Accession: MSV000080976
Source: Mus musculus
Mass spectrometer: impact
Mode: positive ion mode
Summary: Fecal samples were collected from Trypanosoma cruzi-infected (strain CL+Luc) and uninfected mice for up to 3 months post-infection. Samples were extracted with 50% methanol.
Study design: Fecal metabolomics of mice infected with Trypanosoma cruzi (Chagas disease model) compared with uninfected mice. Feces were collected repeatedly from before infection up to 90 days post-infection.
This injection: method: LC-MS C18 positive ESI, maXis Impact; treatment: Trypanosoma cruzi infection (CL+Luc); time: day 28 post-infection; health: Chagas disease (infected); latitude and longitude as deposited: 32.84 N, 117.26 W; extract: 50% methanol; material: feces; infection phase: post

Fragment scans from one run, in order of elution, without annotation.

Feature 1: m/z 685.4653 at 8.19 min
87.049 (34), 99.085 (41), 103.043 (35), 108.090 (30), 115.078 (37), 117.096 (100), 137.110 (20), 157.107 (21), 157.127 (47), 175.137 (76), 186.129 (20), 233.178 (37), 389.251 (29), 419.226 (22), 447.300 (28), 477.262 (21), 535.304 (26), 593.351 (37), 651.397 (27), 656.448 (36), 656.947 (30), 683.475 (32)

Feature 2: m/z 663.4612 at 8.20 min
87.046 (20), 99.084 (22), 103.043 (20), 108.090 (46), 115.079 (11), 117.095 (63), 137.110 (15), 157.125 (29), 175.136 (59), 233.175 (22), 375.198 (10), 389.252 (16), 433.245 (20), 491.278 (28), 549.332 (20), 550.326 (9), 607.368 (13), 634.426 (20), 634.928 (23), 635.428 (12), 660.438 (17), 661.467 (100)

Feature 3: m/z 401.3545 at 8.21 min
81.076 (8), 95.090 (7), 97.069 (72), 107.090 (8), 109.069 (100), 109.105 (8), 110.072 (10), 121.105 (10), 123.085 (19), 133.105 (10), 135.121 (7), 147.121 (8), 149.137 (7), 159.120 (7), 161.136 (10), 163.115 (7), 177.132 (10), 271.209 (8), 299.240 (15), 365.323 (8), 383.334 (28), 384.335 (7)

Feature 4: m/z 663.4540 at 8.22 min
87.051 (22), 99.085 (29), 103.044 (32), 108.091 (33), 115.081 (30), 117.095 (82), 157.109 (29), 157.125 (41), 166.130 (12), 175.137 (61), 313.201 (13), 375.198 (21), 433.243 (30), 447.295 (19), 448.298 (12), 491.284 (20), 521.338 (12), 549.321 (21), 634.433 (59), 634.934 (28), 660.433 (25), 661.464 (100)

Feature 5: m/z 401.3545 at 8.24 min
81.075 (9), 95.090 (7), 97.069 (67), 107.090 (7), 109.069 (100), 109.106 (9), 110.072 (8), 119.089 (7), 121.105 (9), 123.084 (17), 133.105 (7), 135.120 (7), 147.121 (9), 149.137 (9), 159.121 (8), 163.115 (6), 173.137 (6), 175.151 (6), 177.131 (9), 299.240 (13), 365.324 (7), 383.333 (22)

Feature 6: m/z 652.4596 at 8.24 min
99.086 (21), 103.042 (72), 115.081 (69), 117.095 (66), 157.126 (36), 161.088 (26), 175.137 (46), 233.178 (41), 317.161 (32), 357.204 (21), 375.200 (58), 433.242 (90), 491.288 (100), 549.326 (63), 550.326 (29), 607.369 (80), 608.371 (34), 649.421 (37), 649.472 (24), 649.915 (39), 650.422 (42), 650.749 (45)

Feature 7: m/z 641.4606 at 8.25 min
87.049 (62), 99.083 (64), 103.042 (26), 108.090 (86), 115.079 (31), 117.094 (96), 137.111 (42), 157.109 (45), 157.127 (75), 175.136 (99), 186.125 (27), 233.177 (51), 313.202 (24), 331.212 (34), 361.229 (25), 447.270 (25), 542.254 (49), 581.388 (49), 612.426 (100), 612.914 (70), 639.402 (44), 639.455 (30)

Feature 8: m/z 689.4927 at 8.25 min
117.096 (14), 131.073 (13), 132.107 (6), 175.137 (10), 184.075 (9), 186.127 (7), 233.182 (10), 389.253 (5), 391.234 (9), 449.272 (5), 507.326 (5), 566.361 (6), 623.397 (6), 656.450 (9), 656.944 (5), 681.433 (10), 685.441 (10), 685.948 (100), 686.447 (64), 686.950 (32), 687.450 (20), 687.737 (7)

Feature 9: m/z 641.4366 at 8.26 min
87.050 (24), 99.083 (20), 108.091 (19), 115.080 (35), 117.059 (28), 117.095 (78), 131.076 (19), 157.128 (38), 175.139 (46), 233.181 (20), 331.175 (18), 389.218 (41), 389.250 (28), 419.264 (26), 429.289 (17), 447.264 (27), 447.288 (29), 581.383 (24), 612.416 (100), 612.918 (45), 613.915 (19), 638.387 (16)

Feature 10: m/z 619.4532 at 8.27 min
87.049 (27), 108.088 (22), 115.079 (13), 117.096 (28), 137.111 (10), 157.127 (12), 175.136 (32), 331.957 (10), 337.232 (9), 393.975 (18), 413.975 (16), 415.982 (12), 455.993 (18), 475.998 (18), 477.992 (48), 540.008 (100), 541.010 (12), 558.017 (36), 583.401 (25), 583.890 (13), 617.397 (20), 617.441 (17)

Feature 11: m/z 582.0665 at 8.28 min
117.095 (100), 131.074 (71), 175.137 (91), 287.141 (38), 313.204 (66), 327.173 (55), 389.251 (90), 403.240 (84), 447.305 (47), 461.268 (65), 580.041 (46), 580.382 (52)

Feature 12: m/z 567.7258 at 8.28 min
87.049 (45), 99.086 (58), 115.081 (66), 117.093 (90), 175.136 (48), 280.272 (71), 331.214 (75), 387.236 (49), 433.758 (49), 447.298 (84), 481.260 (100), 505.328 (42), 539.303 (52), 565.371 (52), 565.703 (49)
